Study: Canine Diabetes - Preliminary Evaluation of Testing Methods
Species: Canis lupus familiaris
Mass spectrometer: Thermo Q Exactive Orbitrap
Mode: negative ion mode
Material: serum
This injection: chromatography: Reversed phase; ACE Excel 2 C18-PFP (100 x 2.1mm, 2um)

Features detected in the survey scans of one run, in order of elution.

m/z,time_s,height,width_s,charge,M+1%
347.2202,973,1.1e5,5,1,29
325.2380,973,9.5e4,3,-,-
661.3986,973,8.5e4,3,1,38
119.9241,973,7.6e4,5,-,-
398.1320,973,7.6e4,3,-,-
146.9658,973,6.4e4,62,-,-
113.9265,973,5.6e4,141,-,-
415.2083,973,5.2e4,3,-,-
137.9865,973,5.1e4,13,-,-
499.0943,973,4.0e4,4,1,25
138.9706,973,3.4e4,14,-,-
417.1349,973,3.2e4,3,-,-
185.9159,974,8.4e4,136,-,-
533.1818,974,6.3e4,10,1,40
158.9408,974,4.2e4,14,-,-
495.1517,974,4.0e4,6,-,-
116.8953,975,1.5e5,30,-,-
125.9000,975,9.6e4,79,-,-
91.0298,976,8.0e4,30,-,-
138.0671,976,5.0e4,20,-,-
920.5637,976,4.5e4,56,-,-
134.0724,976,4.1e4,6,-,-
605.4058,978,1.6e5,10,1,35
283.2639,979,3.7e4,7,-,-
104.0252,980,6.4e4,7,-,-
431.1946,980,7.1e4,7,1,12
383.1894,981,5.4e4,8,1,31
99.9254,983,2.5e5,3,-,-
117.0602,983,6.8e4,6,-,-
806.5832,983,4.0e4,42,-,-
299.2590,983,3.5e4,5,-,-
116.7989,983,3.4e4,11,-,-
116.7949,984,7.4e4,6,-,-
109.0406,985,3.6e5,20,-,-
145.0518,985,3.4e5,6,1,7
131.0364,985,3.2e5,6,-,-
130.0410,985,2.5e5,6,-,-
107.0441,985,2.0e5,21,-,-
110.0360,985,2.0e5,70,-,-
163.0625,985,1.6e5,11,-,-
132.0566,985,1.6e5,6,1,5
122.0360,985,1.6e5,11,-,-
157.0518,985,1.6e5,6,-,-
133.0520,985,1.5e5,42,-,-
134.0359,985,1.4e5,6,-,-
121.0520,985,1.2e5,12,-,-
148.0517,985,1.1e5,6,-,-
171.0675,985,9.2e4,6,-,-
159.0675,985,7.4e4,6,-,-
147.0674,985,7.1e4,3,-,-
123.0564,985,6.9e4,13,-,-
186.0783,985,6.8e4,3,-,-
172.0628,985,6.6e4,6,-,-
175.0625,985,5.7e4,3,-,-
120.0203,985,4.6e4,27,-,-
144.0566,985,4.3e4,3,-,-
155.0363,985,4.2e4,4,-,-
125.0358,985,4.1e4,3,-,-
190.0733,985,3.8e4,3,-,-
189.0780,985,3.8e4,3,-,-
121.0404,985,3.7e4,3,-,-
173.0467,985,3.7e4,3,-,-
173.0827,985,3.6e4,3,-,-
198.0782,985,3.6e4,7,-,-
177.0784,985,3.5e4,3,-,-
161.0830,985,3.5e4,6,-,-
202.0734,985,3.5e4,11,-,-
170.0471,985,3.4e4,3,-,-
162.0674,985,3.3e4,3,-,-
160.0515,985,3.2e4,10,-,-
164.0464,985,3.1e4,4,-,-
196.0627,985,3.1e4,6,-,-
187.0623,985,3.0e4,5,-,-
160.0628,985,3.0e4,8,-,-
108.0202,985,8.7e4,55,-,-
184.0627,985,4.4e4,6,-,-
203.9393,988,1.5e5,28,-,-
136.0515,988,1.4e5,28,-,-
107.0250,988,7.7e4,28,-,-
194.9736,988,6.2e4,20,-,-
134.0723,988,5.0e4,6,-,-
95.0249,988,4.9e4,3,-,-
191.0574,988,4.7e4,11,-,-
150.0672,988,4.6e4,6,-,-
158.0470,988,4.2e4,22,-,-
82.0294,988,3.5e4,10,-,-
135.0311,988,3.1e4,11,-,-
329.2488,988,7.2e4,4,1,33
99.9254,990,2.5e5,4,-,-
918.5482,992,9.1e4,39,-,-
842.5359,992,5.2e4,41,-,-
205.9371,992,1.3e5,27,-,-
91.0298,992,8.7e4,35,-,-
196.9718,992,3.3e4,12,-,-
80.0249,992,3.2e4,5,-,-
923.4943,993,1.1e5,39,1,85
747.5662,993,9.6e4,48,1,49
117.0601,993,6.9e4,6,-,-
841.5343,993,3.6e4,28,-,-
722.5137,993,3.2e4,13,1,51
775.5961,994,7.0e4,38,-,-
305.2485,994,5.1e4,4,-,-
766.5387,994,4.5e4,20,1,57
922.4916,997,1.8e5,38,-,-
840.5269,997,6.1e4,36,-,-
223.7983,997,3.7e4,46,-,-
762.5848,997,3.1e4,19,-,-
919.5516,998,5.2e4,35,-,-
332.8464,998,3.1e4,45,-,-
774.5288,1000,1.3e5,33,-,-
655.1589,1001,1.2e5,4,1,62
879.5948,1001,6.8e4,52,-,-
761.5818,1001,6.6e4,29,-,-
91.0217,1001,4.0e4,4,-,-
138.9706,1001,3.5e4,3,-,-
241.0567,1001,3.1e4,6,-,-
167.0368,1001,3.1e4,7,-,-
165.0407,1001,2.5e5,8,-,-
240.0599,1001,4.5e4,28,-,-
182.9212,1003,5.0e4,115,-,-
509.3310,1004,3.6e4,7,-,-
775.5341,1005,6.6e4,33,1,73
264.8590,1005,3.7e4,22,-,-
342.8548,1005,3.0e4,10,-,-
129.9758,1005,1.8e5,37,-,-
877.5801,1005,5.3e4,34,-,-
838.5972,1005,4.1e4,35,-,-
141.9237,1006,2.3e5,116,-,-
878.5912,1007,1.4e5,49,-,-
138.8602,1007,8.0e4,31,-,-
880.6030,1007,3.7e4,44,-,-
260.9161,1008,1.4e5,47,-,-
340.8591,1008,3.5e4,14,-,-
98.9389,1009,2.1e5,37,-,-
117.0602,1009,8.8e4,4,-,-
762.5083,1009,8.3e4,11,1,47
116.7951,1009,6.9e4,6,-,-
116.7986,1009,3.2e4,19,-,-
104.9287,1010,1.1e5,46,-,-
293.1763,1010,3.1e4,15,-,-
176.8841,1010,6.9e4,128,-,-
816.5831,1010,5.7e4,27,-,-
140.8873,1010,4.2e4,19,-,-
99.9254,1011,2.7e5,21,-,-
174.8870,1011,1.9e5,133,-,-
876.5769,1011,1.0e5,40,-,-
197.8078,1011,5.3e4,20,-,-
172.8708,1011,3.7e4,13,-,-
114.0194,1011,3.4e4,26,-,-
194.9242,1012,3.1e5,47,-,-
180.9730,1012,1.7e5,105,-,-
116.9623,1012,1.5e5,41,-,-
331.2642,1012,7.5e4,3,-,-
286.8409,1012,6.5e4,45,1,12
882.6229,1012,5.8e4,50,1,64
818.5439,1012,4.3e4,12,-,-
112.9986,1013,1.2e5,4,-,-
150.9164,1013,5.6e4,278,-,-
873.4789,1013,4.6e4,14,-,-
164.8390,1013,3.9e4,16,-,-
155.8741,1013,3.1e4,20,-,-
553.1320,1013,3.0e4,11,-,-
162.9824,1013,1.5e5,93,-,-
168.9894,1013,5.5e4,32,-,-
128.9286,1013,3.8e4,19,-,-
832.6061,1014,1.7e5,44,-,-
208.8247,1014,5.8e4,35,-,-
856.6012,1014,5.5e4,54,-,-
901.5073,1014,4.1e4,23,-,-
162.8424,1014,3.9e4,11,-,-
195.8109,1014,3.9e4,23,-,-
150.9978,1014,3.4e4,15,-,-
87.0083,1015,1.0e5,25,-,-
114.9901,1015,5.7e4,71,-,-
886.5518,1015,3.1e4,14,-,-
175.8873,1015,3.0e4,15,-,-
805.5782,1016,1.2e5,47,-,-
182.9000,1016,8.5e4,28,-,-
137.9669,1016,3.9e4,23,-,-
902.5163,1016,3.8e4,23,-,-
165.8945,1016,3.1e4,9,-,-
870.5476,1017,1.2e5,16,1,42
121.9997,1017,1.0e5,31,-,-
872.4772,1017,7.7e4,14,-,-
184.8968,1017,6.1e4,44,-,-
212.9790,1017,5.2e4,24,-,-
150.9344,1017,4.2e4,46,-,-
831.5943,1018,1.4e5,28,-,-
116.7954,1018,5.4e4,4,-,-
868.5318,1018,4.5e4,9,-,-
848.5436,1018,4.1e4,7,-,-
804.5725,1018,3.5e5,35,-,-
163.8974,1018,8.0e4,44,-,-
89.0240,1018,7.6e4,55,-,-
328.9037,1018,6.3e4,45,-,-
196.0250,1018,6.1e4,35,-,-
128.8814,1018,5.8e4,19,-,-
885.5511,1018,5.0e4,39,-,-
180.8399,1018,4.6e4,16,-,-
130.8780,1018,4.0e4,19,-,-
